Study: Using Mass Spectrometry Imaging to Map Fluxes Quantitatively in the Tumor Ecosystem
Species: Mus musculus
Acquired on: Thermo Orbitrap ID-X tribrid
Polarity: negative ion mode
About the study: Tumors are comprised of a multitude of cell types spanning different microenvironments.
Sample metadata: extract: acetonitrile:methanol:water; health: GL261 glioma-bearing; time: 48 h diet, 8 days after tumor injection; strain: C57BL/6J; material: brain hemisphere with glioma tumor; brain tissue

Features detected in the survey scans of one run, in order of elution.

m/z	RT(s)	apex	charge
331.007	198	3.0e3	-
193.092	198	3.0e3	-
116.934	198	2.6e3	-
245.078	198	2.5e3	-
225.110	198	2.3e3	-
158.016	198	2.2e3	-
221.155	198	2.2e3	-
68.996	198	2.0e3	-
142.917	200	2.3e4	-
191.086	200	1.5e4	-
252.936	200	1.2e4	-
324.987	200	1.0e4	1
322.989	200	9.4e3	1
157.013	200	8.2e3	-
169.850	200	5.9e3	-
330.004	200	4.6e3	-
136.028	200	4.2e3	-
195.044	200	4.1e3	-
327.997	200	3.9e3	-
329.009	200	3.7e3	-
102.056	200	3.4e3	-
333.014	200	3.3e3	-
331.016	200	3.1e3	-
325.999	200	3.0e3	-
327.002	200	2.9e3	-
332.011	200	2.9e3	-
293.052	200	2.5e3	-
329.000	200	2.5e3	-
95.036	200	2.4e3	-
219.078	200	2.4e3	-
157.077	200	2.1e3	-
334.017	200	2.0e3	-
127.999	200	2.0e3	-
346.119	200	1.9e3	-
196.073	200	1.9e3	-
171.848	200	1.8e3	-
332.020	200	1.8e3	-
140.919	201	2.2e4	-
199.092	201	1.1e4	-
173.009	201	1.1e4	-
254.934	201	1.0e4	-
178.844	201	7.3e3	-
180.842	201	6.6e3	-
278.964	201	5.1e3	-
167.852	201	4.4e3	-
222.765	201	1.8e3	-
332.859	201	1.8e3	-
187.042	203	9.2e3	-
90.027	203	7.9e3	-
190.052	203	4.0e3	-
188.045	203	2.4e3	-
270.941	203	2.2e3	-
271.960	203	2.0e3	-
330.862	203	1.8e3	-
164.071	205	1.4e4	-
732.369	205	2.5e3	-
188.076	207	2.6e4	-
192.089	207	1.4e4	-
193.092	207	5.6e3	-
252.884	207	5.3e3	-
276.966	207	4.6e3	-
98.025	207	3.3e3	-
189.079	209	3.8e4	-
190.082	209	3.1e4	-
187.072	209	2.3e4	-
191.086	209	2.2e4	-
75.962	209	1.6e4	-
102.020	209	1.3e4	-
134.047	209	1.1e4	-
254.882	209	4.9e3	-
194.096	209	3.1e3	-
198.089	209	2.9e3	-
275.954	209	2.2e3	-
256.370	209	2.1e3	-
325.184	209	1.8e3	-
269.962	209	1.8e3	-
77.970	211	9.7e3	-
237.125	211	7.7e3	1
193.072	211	7.2e3	-
147.045	211	7.1e3	-
256.236	211	7.0e3	-
114.936	211	5.3e3	-
93.019	211	4.9e3	-
254.698	211	4.7e3	3
117.929	211	4.5e3	-
245.098	211	4.2e3	-
145.014	211	4.0e3	-
169.098	211	3.8e3	-
87.045	211	3.2e3	-
732.026	211	2.6e3	-
199.170	211	2.5e3	-
344.035	211	2.4e3	-
237.008	211	2.4e3	-
194.940	211	2.2e3	-
259.113	211	2.2e3	-
94.030	211	1.9e3	-
194.906	213	3.1e4	-
95.980	213	3.1e4	-
111.009	213	2.7e4	-
172.958	213	2.4e4	-
173.009	213	2.3e4	-
85.030	213	1.9e4	-
104.043	213	1.3e4	-
157.123	213	9.5e3	-
99.926	213	9.0e3	-
722.355	213	8.0e3	3
276.932	213	5.5e3	-
83.014	213	5.1e3	-
372.970	213	4.8e3	-
233.030	213	4.8e3	-
474.842	213	3.7e3	-
414.875	213	3.5e3	-
723.015	213	3.4e3	-
731.699	213	3.3e3	3
242.025	213	2.6e3	-
145.062	213	2.5e3	-
335.902	213	2.4e3	-
93.009	213	2.4e3	-
337.897	213	2.0e3	-
256.705	213	2.0e3	-
147.068	213	1.8e3	-
346.544	213	1.8e3	-
632.168	215	4.5e3	-
709.019	215	4.0e3	-
132.929	215	2.6e3	-
185.022	215	2.4e3	-
99.009	216	3.6e4	-
91.031	216	2.4e4	-
101.024	216	2.0e4	-
142.999	216	6.0e3	-
187.042	216	3.5e3	-
115.040	216	2.5e3	-
148.049	216	2.3e3	-
166.078	216	1.8e3	-
722.346	218	5.7e3	-
338.037	218	5.1e3	-
173.009	220	3.8e4	1
190.036	220	1.0e4	-
130.931	220	7.5e3	-
474.844	220	4.0e3	1
116.025	220	3.4e3	-
414.877	220	2.9e3	1
356.099	220	2.4e3	-
450.949	220	2.1e3	-
273.883	220	2.0e3	-
546.934	220	1.9e3	-
236.005	222	3.0e4	-
91.021	222	1.5e4	-
164.068	222	1.0e4	-
260.036	222	9.5e3	-
336.899	222	9.2e3	1
372.971	222	6.1e3	-
235.954	222	4.9e3	-
100.986	222	3.6e3	-
354.960	222	3.2e3	-
132.929	222	2.8e3	-
170.997	222	2.8e3	-
723.358	222	2.6e3	-
105.936	222	2.0e3	-
155.947	222	2.0e3	-
101.015	222	1.8e3	-
350.860	222	1.8e3	-
172.958	224	2.4e4	-
154.947	224	2.4e4	-
99.926	224	1.2e4	-
117.929	224	6.8e3	-
105.019	224	4.0e3	-
132.029	224	3.9e3	-
178.051	224	3.4e3	-
114.934	224	3.0e3	-
254.010	224	2.8e3	-
396.866	224	2.7e3	-
292.892	224	2.4e3	-
569.163	224	2.3e3	1
546.939	224	1.9e3	-
134.036	226	1.4e4	-
130.087	226	7.5e3	-
123.902	226	6.8e3	-
103.022	226	4.6e3	-
152.995	226	4.4e3	-
149.045	226	2.8e3	-
226.083	226	2.6e3	-
118.927	226	1.8e3	-
93.001	228	2.4e4	-
128.035	228	1.2e4	-
272.883	228	1.0e4	-
255.019	228	6.3e3	-
92.022	228	5.8e3	-
195.906	228	5.7e3	1
173.007	228	3.0e3	-
121.041	228	3.0e3	-
133.033	228	2.7e3	-
259.032	228	1.8e3	-
95.980	230	3.1e4	1
283.264	230	2.7e4	1
85.029	230	1.9e4	1
190.036	230	1.7e4	-
71.014	230	1.7e4	1
145.014	230	1.1e4	-
632.172	230	9.3e3	1
